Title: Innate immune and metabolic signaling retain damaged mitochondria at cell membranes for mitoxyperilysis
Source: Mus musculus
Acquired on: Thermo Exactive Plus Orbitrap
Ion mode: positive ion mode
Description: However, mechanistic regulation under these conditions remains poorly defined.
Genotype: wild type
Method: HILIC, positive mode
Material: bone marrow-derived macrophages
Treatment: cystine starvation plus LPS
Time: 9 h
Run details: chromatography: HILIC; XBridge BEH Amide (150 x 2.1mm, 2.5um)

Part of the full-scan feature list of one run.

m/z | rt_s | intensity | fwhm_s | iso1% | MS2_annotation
891.0531 | 987 | 3.2e6 | 7 | 59 |
244.9533 | 994 | 4.4e6 | 84 | - |
720.0124 | 998 | 8.0e6 | 43 | - |
884.5192 | 1001 | 4.6e6 | 43 | - |
761.0129 | 1003 | 6.2e7 | 170 | 20 |
843.0153 | 1003 | 5.5e7 | 163 | 21 |
802.0149 | 1003 | 1.2e7 | 149 | - |
884.0174 | 1003 | 9.4e6 | 43 | 22 |
761.5146 | 1003 | 3.9e6 | 41 | - |
843.5170 | 1005 | 5.2e6 | 95 | - |
153.9907 | 1012 | 5.6e6 | 11 | - |
564.0047 | 1012 | 4.5e6 | 11 | 13 |
317.9960 | 1014 | 8.4e6 | 11 | 7 |
482.0022 | 1014 | 4.5e6 | 11 | 10 |
399.9990 | 1014 | 3.1e6 | 11 | 9 |
298.0240 | 1024 | 9.5e6 | 11 | 7 |
544.0335 | 1024 | 4.0e6 | 11 | 13 |
134.0186 | 1028 | 7.4e6 | 16 | 4 |
176.0404 | 1030 | 1.1e8 | 11 | 4 |
136.0480 | 1030 | 1.0e8 | 11 | 4 |
154.0584 | 1030 | 1.0e8 | 11 | 5 |
340.0456 | 1030 | 5.6e7 | 13 | 9 |
586.0544 | 1030 | 3.5e7 | 11 | 15 |
504.0520 | 1030 | 3.0e7 | 11 | 12 |
258.0429 | 1030 | 2.5e7 | 11 | 6 |
132.0766 | 1030 | 2.3e7 | 9 | 4 |
422.0486 | 1030 | 2.3e7 | 11 | 11 |
668.0570 | 1030 | 1.8e7 | 11 | 17 |
750.0582 | 1030 | 1.4e7 | 11 | 17 |
411.0939 | 1030 | 1.2e7 | 9 | 12 |
329.0909 | 1030 | 1.1e7 | 9 | 7 |
832.0622 | 1030 | 9.6e6 | 11 | 22 |
657.1021 | 1030 | 6.9e6 | 9 | 15 |
575.0997 | 1030 | 6.7e6 | 11 | 17 |
307.1090 | 1030 | 5.7e6 | 9 | - |
493.0972 | 1030 | 5.4e6 | 9 | 11 |
796.5375 | 1030 | 3.5e6 | 13 | 21 |
837.5378 | 1030 | 3.5e6 | 13 | 50 |
878.5400 | 1030 | 3.4e6 | 11 | 21 |
184.0942 | 1037 | 1.6e7 | 9 | 6 |
802.5166 | 1041 | 5.4e6 | 99 | 11 |
328.0344 | 1046 | 1.7e7 | 20 | 10 |
574.0432 | 1046 | 6.2e6 | 20 | 17 |
492.0407 | 1046 | 5.7e6 | 20 | 13 |
410.0374 | 1046 | 3.9e6 | 20 | 14 |
656.0458 | 1046 | 3.2e6 | 20 | 20 |
164.0291 | 1048 | 1.6e7 | 23 | 5 |
406.1307 | 1050 | 6.1e7 | 11 | 16 | Gal.beta.1-4GlcNAc, C14H25NO11 [M+Na]+
298.0239 | 1053 | 1.1e7 | 14 | 7 |
134.0186 | 1053 | 6.0e6 | 14 | - |
544.0335 | 1053 | 5.7e6 | 14 | 14 |
462.0300 | 1053 | 5.0e6 | 14 | 10 |
284.0083 | 1057 | 2.5e7 | 14 | 6 |
530.0177 | 1057 | 1.2e7 | 14 | 12 |
120.0030 | 1057 | 9.9e6 | 14 | 3 |
448.0143 | 1057 | 8.2e6 | 14 | 10 |
612.0191 | 1057 | 6.0e6 | 14 | 13 |
694.0216 | 1057 | 4.0e6 | 16 | 23 |
776.0242 | 1057 | 3.7e6 | 14 | 21 |
366.0111 | 1057 | 3.5e6 | 16 | 11 |
104.1068 | 1073 | 2.9e8 | 11 | 0 |
280.0910 | 1073 | 1.6e8 | 11 | 9 | C8H20NO6P [M+Na]+
362.0938 | 1073 | 4.5e7 | 11 | 10 |
105.1101 | 1073 | 1.6e7 | 11 | 4 |
537.1940 | 1073 | 1.6e7 | 9 | 18 | C16H40N2NaO12P2+
526.1003 | 1073 | 1.0e7 | 11 | 19 |
444.0969 | 1073 | 1.0e7 | 11 | 12 |
302.0729 | 1073 | 6.5e6 | 11 | 9 |
608.1029 | 1073 | 6.3e6 | 9 | 14 |
258.1093 | 1073 | 5.4e6 | 9 | - |
207.2063 | 1073 | 3.7e6 | 9 | - |
690.1041 | 1073 | 3.6e6 | 9 | 20 |
619.1954 | 1073 | 3.3e6 | 9 | - |
350.9170 | 1080 | 1.1e7 | 20 | 5 |
596.9682 | 1080 | 8.2e6 | 34 | 11 |
574.9439 | 1080 | 3.9e6 | 25 | 13 |
186.9117 | 1080 | 3.9e6 | 25 | - |
801.9738 | 1080 | 3.3e6 | 31 | 51 |
842.9326 | 1080 | 3.2e6 | 20 | 22 |
164.9298 | 1082 | 2.9e7 | 20 | - |
246.9324 | 1082 | 9.8e6 | 20 | 2 |
555.9658 | 1082 | 9.5e6 | 29 | 7 |
268.9145 | 1082 | 8.7e6 | 20 | 3 |
637.9682 | 1082 | 7.4e6 | 29 | 11 |
328.9350 | 1082 | 7.1e6 | 18 | - |
678.9697 | 1082 | 6.7e6 | 27 | - |
142.9479 | 1082 | 6.6e6 | 22 | - |
678.9275 | 1082 | 6.3e6 | 20 | 16 |
492.9414 | 1082 | 5.9e6 | 20 | 7 |
514.9655 | 1082 | 5.9e6 | 29 | 8 |
596.9262 | 1082 | 5.8e6 | 22 | 14 |
719.9707 | 1082 | 5.0e6 | 27 | 18 |
760.9727 | 1082 | 4.8e6 | 27 | 12 |
760.9300 | 1082 | 4.6e6 | 25 | 17 |
514.9237 | 1082 | 4.2e6 | 18 | 10 |
432.9202 | 1082 | 3.6e6 | 20 | 9 |
314.0189 | 1086 | 1.3e7 | 16 | 9 |
150.0136 | 1086 | 1.2e7 | 16 | 4 |
560.0275 | 1086 | 5.1e6 | 16 | 15 |
478.0250 | 1086 | 4.5e6 | 16 | 11 |
260.0263 | 1091 | 3.9e6 | 9 | - |
424.0319 | 1091 | 3.3e6 | 9 | 9 |
220.0664 | 1100 | 3.2e6 | 14 | 8 |
164.9202 | 1104 | 1.7e7 | 9 | - |
246.9228 | 1104 | 7.3e6 | 9 | - |
328.9254 | 1104 | 7.1e6 | 9 | - |
585.9717 | 1104 | 6.0e6 | 11 | 8 |
626.9724 | 1104 | 5.6e6 | 9 | 10 |
410.9284 | 1104 | 5.5e6 | 9 | - |
667.9741 | 1104 | 5.4e6 | 9 | - |
492.9318 | 1104 | 4.5e6 | 9 | - |
708.9746 | 1104 | 3.9e6 | 11 | - |
749.9750 | 1104 | 3.7e6 | 11 | - |
656.9360 | 1104 | 3.5e6 | 9 | - |
574.9342 | 1104 | 3.4e6 | 9 | - |
544.9710 | 1104 | 3.3e6 | 11 | - |
790.9770 | 1104 | 3.3e6 | 9 | 18 |
820.9412 | 1104 | 3.2e6 | 9 | - |
831.9786 | 1104 | 3.2e6 | 9 | 20 |
738.9392 | 1107 | 3.3e6 | 14 | 18 |
203.0523 | 1111 | 6.3e6 | 9 | 6 |
365.1041 | 1111 | 3.6e6 | 16 | 14 |
681.0155 | 1120 | 3.9e6 | 167 | - |
763.0181 | 1125 | 3.1e6 | 172 | - |
433.0033 | 1127 | 2.1e8 | 181 | 11 |
515.0067 | 1127 | 2.0e8 | 176 | 13 |
597.0093 | 1127 | 1.2e8 | 176 | 16 |
679.0105 | 1127 | 8.5e7 | 174 | 18 |
270.0009 | 1136 | 4.1e7 | 195 | - |
105.9954 | 1141 | 4.8e6 | 220 | - |
268.9975 | 1143 | 5.9e8 | 195 | - |
351.0003 | 1143 | 1.4e8 | 192 | 9 |
271.0016 | 1143 | 7.7e6 | 195 | 7 |
186.9950 | 1148 | 1.9e8 | 206 | 5 |
89.0595 | 1148 | 3.5e6 | 18 | - |
254.9821 | 1150 | 6.0e6 | 197 | - |
104.9921 | 1154 | 2.1e8 | 220 | - |
568.1832 | 1164 | 9.2e6 | 14 | 20 |
535.9838 | 1168 | 4.3e6 | 23 | 13 |
617.9851 | 1168 | 3.3e6 | 23 | 15 |
371.9771 | 1170 | 8.0e6 | 28 | 7 |
453.9803 | 1173 | 6.0e6 | 25 | - |
207.9718 | 1175 | 2.3e7 | 35 | 2 |
289.9743 | 1175 | 1.1e7 | 30 | - |
185.9900 | 1177 | 1.4e7 | 42 | - |
164.0080 | 1177 | 7.6e6 | 49 | 2 |
635.1390 | 1182 | 5.3e6 | 9 | 25 |
613.1568 | 1182 | 4.9e6 | 9 | 21 |
657.1211 | 1182 | 3.7e6 | 9 | 24 |
679.1018 | 1182 | 3.3e6 | 9 | 21 |
307.0822 | 1182 | 3.1e6 | 9 | - |
142.9479 | 1186 | 4.1e6 | 81 | - |
771.2604 | 1196 | 4.7e6 | 12 | 31 |
128.9533 | 1200 | 4.1e6 | 86 | - |
228.0366 | 1208 | 8.5e6 | 35 | 5 |
310.0392 | 1208 | 5.7e6 | 31 | 7 |
275.1704 | 1210 | 3.4e6 | 12 | 12 |
770.2764 | 1222 | 3.8e6 | 9 | 29 |
730.2350 | 1236 | 5.0e6 | 14 | 29 | C26H45NNaO21+
206.0549 | 1238 | 1.6e7 | 52 | 6 |
246.1554 | 1241 | 1.7e7 | 17 | 10 | C9H20N5O3+
131.1178 | 1243 | 5.4e6 | 12 | 6 | 1-Piperazineethanol, C6H14N2O [M+H]+
184.0731 | 1246 | 4.5e7 | 39 | 6 | C5H15NO4P+
275.1705 | 1248 | 3.5e6 | 14 | 11 |
142.0262 | 1248 | 3.3e6 | 116 | 3 |
218.1494 | 1255 | 2.9e7 | 17 | 10 | C9H20N3O3+
240.1312 | 1255 | 3.8e6 | 17 | 9 | C9H19N3NaO3+
156.0766 | 1287 | 6.0e6 | 71 | 7 |
232.1398 | 1297 | 4.2e6 | 20 | 8 | C8H18N5O3+
204.1339 | 1302 | 1.9e7 | 15 | 9 |
124.0866 | 1314 | 3.8e7 | 10 | - |
123.0789 | 1314 | 4.5e6 | 17 | - |
135.0788 | 1314 | 3.3e6 | 20 | - |
399.1432 | 1321 | 1.4e7 | 10 | 16 | S-adenosyl-L-methionine, C15H22N6O5S [M+H]+
203.1499 | 1321 | 4.5e6 | 12 | - |
124.0867 | 1326 | 3.2e7 | 7 | 8 |
98.0711 | 1326 | 7.3e6 | 12 | - | C4H8N3+
271.2622 | 1326 | 3.9e6 | 7 | - |
260.1961 | 1329 | 9.4e6 | 10 | 13 | C12H26N3O3+
246.1806 | 1331 | 3.8e6 | 12 | 13 | C11H24N3O3+
161.1282 | 1343 | 1.5e7 | 14 | 7 |
144.1017 | 1346 | 8.1e6 | 12 | 8 | C7H14NO2+
189.1594 | 1346 | 5.8e6 | 24 | 9 | C9H21N2O2+
157.1697 | 1346 | 4.1e6 | 34 | 10 |
147.1125 | 1348 | 3.3e7 | 19 | 7 |
130.0861 | 1348 | 2.5e7 | 19 | 7 | C6H12NO2+
169.0944 | 1348 | 3.8e6 | 19 | 5 |
84.0806 | 1348 | 3.3e6 | 21 | 5 | C5H10N+
175.1186 | 1353 | 1.3e8 | 24 | 7 | Arginine, C6H14N4O2 [M+H]+
130.0972 | 1355 | 6.8e6 | 29 | 5 |
127.0976 | 1355 | 3.6e6 | 26 | 6 | C5H11N4+
124.0868 | 1357 | 9.1e6 | 10 | - |
85.0759 | 1357 | 4.0e6 | 17 | - |
98.0711 | 1357 | 3.9e6 | 17 | - |
87.0915 | 1357 | 3.4e6 | 17 | - |
325.1593 | 1370 | 1.6e7 | 14 | 14 |
487.2123 | 1374 | 4.1e6 | 15 | 19 | C18H35N2O13+
271.2623 | 1374 | 3.1e6 | 15 | 18 | C17H35O2+
124.0868 | 1377 | 8.3e6 | 19 | 7 |
124.0868 | 1396 | 4.7e6 | 7 | - |
